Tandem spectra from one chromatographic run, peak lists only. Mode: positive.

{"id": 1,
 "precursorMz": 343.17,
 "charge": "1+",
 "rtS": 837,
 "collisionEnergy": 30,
 "ions": {"70.87": 35, "82.11": 36, "124.29": 34, "127.26": 36, "206.17": 34, "209.27": 34, "222.08": 65, "222.09": 100, "264.15": 34, "301.50": 50}}

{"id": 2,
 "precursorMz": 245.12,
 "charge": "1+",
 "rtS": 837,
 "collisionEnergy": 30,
 "ions": {"67.62": 21, "68.12": 27, "68.18": 28, "71.02": 24, "74.10": 21, "74.21": 22, "88.08": 21, "96.62": 21, "110.43": 20, "222.39": 100}}

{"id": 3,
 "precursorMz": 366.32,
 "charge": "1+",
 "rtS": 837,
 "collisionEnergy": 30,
 "ions": {"62.85": 34, "64.88": 35, "65.42": 45, "68.00": 36, "68.08": 36, "95.12": 38, "150.60": 36, "219.08": 35, "223.78": 35, "301.49": 100}}

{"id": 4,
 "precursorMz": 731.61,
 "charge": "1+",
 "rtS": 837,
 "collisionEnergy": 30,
 "ions": {"59.18": 27, "62.93": 29, "73.71": 25, "163.68": 28, "221.35": 68, "221.36": 100, "240.96": 29, "265.27": 25, "301.49": 49, "434.42": 30}}

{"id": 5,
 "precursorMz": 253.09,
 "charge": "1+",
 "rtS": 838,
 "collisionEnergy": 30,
 "ions": {"50.74": 54, "62.78": 52, "62.92": 59, "65.39": 55, "68.25": 52, "91.12": 52, "97.40": 51, "146.51": 56, "225.66": 64, "225.67": 100}}

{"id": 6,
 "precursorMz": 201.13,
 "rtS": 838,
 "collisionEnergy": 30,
 "ions": {"54.64": 86, "62.85": 100, "62.94": 95, "77.29": 87, "127.24": 72, "150.24": 87, "153.82": 89, "169.19": 84, "171.15": 91}}

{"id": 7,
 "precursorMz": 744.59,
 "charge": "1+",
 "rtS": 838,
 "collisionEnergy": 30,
 "ions": {"62.89": 33, "62.96": 33, "85.98": 36, "128.24": 34, "139.78": 31, "156.36": 33, "301.49": 100, "431.05": 32, "498.54": 33, "511.96": 31}}

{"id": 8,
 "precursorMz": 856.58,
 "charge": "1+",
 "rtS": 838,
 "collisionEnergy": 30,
 "ions": {"62.81": 45, "62.82": 52, "65.36": 51, "68.04": 55, "68.13": 46, "113.02": 47, "155.52": 47, "301.49": 100, "370.64": 50, "628.17": 47}}

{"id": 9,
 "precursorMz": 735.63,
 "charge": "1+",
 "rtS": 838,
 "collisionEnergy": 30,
 "ions": {"56.56": 38, "66.02": 36, "71.83": 30, "101.89": 34, "110.34": 29, "155.89": 32, "203.56": 33, "301.49": 100, "303.89": 33, "563.28": 32}}

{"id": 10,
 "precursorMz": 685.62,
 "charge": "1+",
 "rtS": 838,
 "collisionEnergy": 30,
 "ions": {"68.07": 42, "71.08": 40, "71.10": 35, "110.30": 37, "115.27": 36, "122.29": 34, "223.93": 100, "254.84": 35, "394.30": 36, "528.81": 36}}

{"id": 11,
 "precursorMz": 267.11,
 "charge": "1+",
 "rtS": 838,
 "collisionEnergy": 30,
 "ions": {"62.93": 56, "65.47": 54, "65.47": 48, "68.18": 74, "68.23": 57, "73.25": 50, "86.09": 52, "158.95": 50, "197.54": 48, "224.93": 100}}

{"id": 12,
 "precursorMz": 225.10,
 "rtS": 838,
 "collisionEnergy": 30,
 "ions": {"60.67": 83, "62.80": 83, "62.90": 92, "65.40": 79, "68.10": 100, "70.97": 84, "81.74": 84, "99.06": 84, "110.94": 83, "166.54": 77}}

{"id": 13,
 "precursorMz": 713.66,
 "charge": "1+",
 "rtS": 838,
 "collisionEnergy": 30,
 "ions": {"56.48": 33, "58.74": 39, "61.12": 35, "63.33": 38, "91.06": 38, "108.25": 38, "295.86": 34, "301.49": 100, "408.05": 35, "461.16": 36}}

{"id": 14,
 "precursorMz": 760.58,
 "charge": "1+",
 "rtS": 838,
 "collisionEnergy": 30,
 "ions": {"56.21": 36, "60.06": 65, "60.50": 33, "68.25": 38, "68.25": 33, "150.54": 38, "158.87": 34, "184.07": 41, "301.49": 100, "702.24": 39}}

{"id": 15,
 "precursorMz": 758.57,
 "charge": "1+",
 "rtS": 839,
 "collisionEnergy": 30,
 "ions": {"62.92": 25, "65.44": 25, "65.46": 23, "68.09": 23, "68.16": 22, "72.05": 22, "182.68": 22, "206.57": 22, "222.59": 100, "344.31": 21}}

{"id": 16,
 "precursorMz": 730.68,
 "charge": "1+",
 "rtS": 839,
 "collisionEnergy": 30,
 "ions": {"63.43": 56, "68.53": 58, "68.69": 58, "71.31": 54, "112.38": 54, "301.48": 95, "301.50": 100, "321.98": 57, "582.27": 58, "631.25": 55}}

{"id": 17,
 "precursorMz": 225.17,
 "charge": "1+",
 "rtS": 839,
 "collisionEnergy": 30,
 "ions": {"68.27": 20, "68.27": 25, "68.28": 21, "71.18": 22, "93.44": 22, "120.75": 20, "165.73": 21, "203.44": 20, "221.09": 100, "221.10": 30}}

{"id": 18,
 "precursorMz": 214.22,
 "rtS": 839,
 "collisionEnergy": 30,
 "ions": {"56.09": 93, "58.40": 89, "60.25": 83, "68.03": 100, "73.94": 83, "84.40": 81, "102.73": 80, "114.04": 82, "126.11": 79, "141.25": 82}}

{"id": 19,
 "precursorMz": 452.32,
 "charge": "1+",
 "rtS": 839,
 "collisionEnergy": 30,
 "ions": {"52.32": 29, "63.50": 29, "66.03": 28, "68.89": 30, "83.94": 32, "125.37": 31, "196.05": 31, "221.55": 75, "221.57": 100, "440.07": 29}}

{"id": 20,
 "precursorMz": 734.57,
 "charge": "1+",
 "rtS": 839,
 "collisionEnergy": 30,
 "ions": {"62.90": 56, "65.59": 52, "134.09": 61, "142.54": 55, "221.95": 52, "225.15": 52, "225.16": 100, "253.80": 52, "341.34": 53, "705.69": 52}}

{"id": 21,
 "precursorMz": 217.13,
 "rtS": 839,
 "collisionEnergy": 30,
 "ions": {"63.48": 88, "65.46": 83, "68.18": 94, "71.10": 91, "71.10": 100, "93.55": 95, "101.91": 82, "104.13": 86, "131.26": 90, "199.05": 85}}

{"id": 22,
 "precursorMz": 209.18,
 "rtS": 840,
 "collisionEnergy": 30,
 "ions": {"56.73": 78, "58.62": 85, "64.41": 80, "65.54": 87, "71.09": 91, "97.43": 82, "97.45": 83, "112.35": 90, "131.14": 100, "150.67": 79}}

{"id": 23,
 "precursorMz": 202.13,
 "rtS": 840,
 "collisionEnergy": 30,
 "ions": {"50.06": 80, "68.69": 100, "68.71": 93, "77.96": 92, "101.72": 82, "121.47": 80, "136.64": 94, "144.95": 82, "150.54": 84, "180.25": 96}}

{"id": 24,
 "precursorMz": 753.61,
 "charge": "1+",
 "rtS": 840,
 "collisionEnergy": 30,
 "ions": {"62.90": 31, "63.01": 30, "74.02": 29, "154.50": 30, "222.97": 100, "265.13": 29, "301.49": 33, "352.69": 29, "509.49": 30, "541.46": 29}}

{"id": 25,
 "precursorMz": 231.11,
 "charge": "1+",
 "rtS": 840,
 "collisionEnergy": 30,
 "ions": {"68.08": 58, "68.16": 43, "76.37": 43, "79.19": 41, "86.39": 46, "96.04": 46, "107.16": 44, "181.63": 44, "189.77": 42, "225.60": 100}}

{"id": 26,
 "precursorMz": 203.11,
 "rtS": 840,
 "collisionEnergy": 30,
 "ions": {"54.75": 76, "60.01": 79, "62.95": 85, "67.24": 77, "70.95": 98, "87.56": 87, "98.29": 100}}

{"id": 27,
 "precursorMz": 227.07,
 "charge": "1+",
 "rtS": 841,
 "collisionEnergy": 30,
 "ions": {"57.51": 71, "62.21": 69, "62.71": 96, "65.35": 96, "68.07": 100, "68.08": 97, "102.18": 78, "162.69": 75, "198.36": 77}}

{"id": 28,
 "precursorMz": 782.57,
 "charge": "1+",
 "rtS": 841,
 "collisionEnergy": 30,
 "ions": {"60.91": 65, "102.10": 69, "111.52": 63, "126.57": 62, "222.09": 62, "241.26": 64, "274.37": 64, "301.49": 100, "658.32": 65, "742.00": 71}}

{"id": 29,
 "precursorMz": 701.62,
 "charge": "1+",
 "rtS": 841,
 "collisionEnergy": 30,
 "ions": {"71.00": 61, "288.33": 50, "301.48": 100, "301.50": 78, "308.40": 49, "348.74": 48, "390.73": 49, "482.07": 47, "639.49": 46, "661.03": 47}}

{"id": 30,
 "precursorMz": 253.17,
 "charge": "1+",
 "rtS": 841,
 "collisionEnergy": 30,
 "ions": {"58.70": 38, "60.58": 40, "71.11": 43, "74.19": 46, "76.61": 39, "107.67": 41, "139.17": 43, "143.64": 46, "221.94": 97, "221.95": 100}}

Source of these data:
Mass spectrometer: Thermo Q Exactive HF-X Orbitrap
Study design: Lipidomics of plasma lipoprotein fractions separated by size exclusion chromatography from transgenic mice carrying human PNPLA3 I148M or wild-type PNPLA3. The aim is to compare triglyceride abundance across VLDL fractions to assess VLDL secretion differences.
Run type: pooled QC
Method: reversed phase C30, polarity switching
Sample: material: Blood (plasma); sample source: Plasma VLDL Fraction; sec fraction: QC Pool
Title: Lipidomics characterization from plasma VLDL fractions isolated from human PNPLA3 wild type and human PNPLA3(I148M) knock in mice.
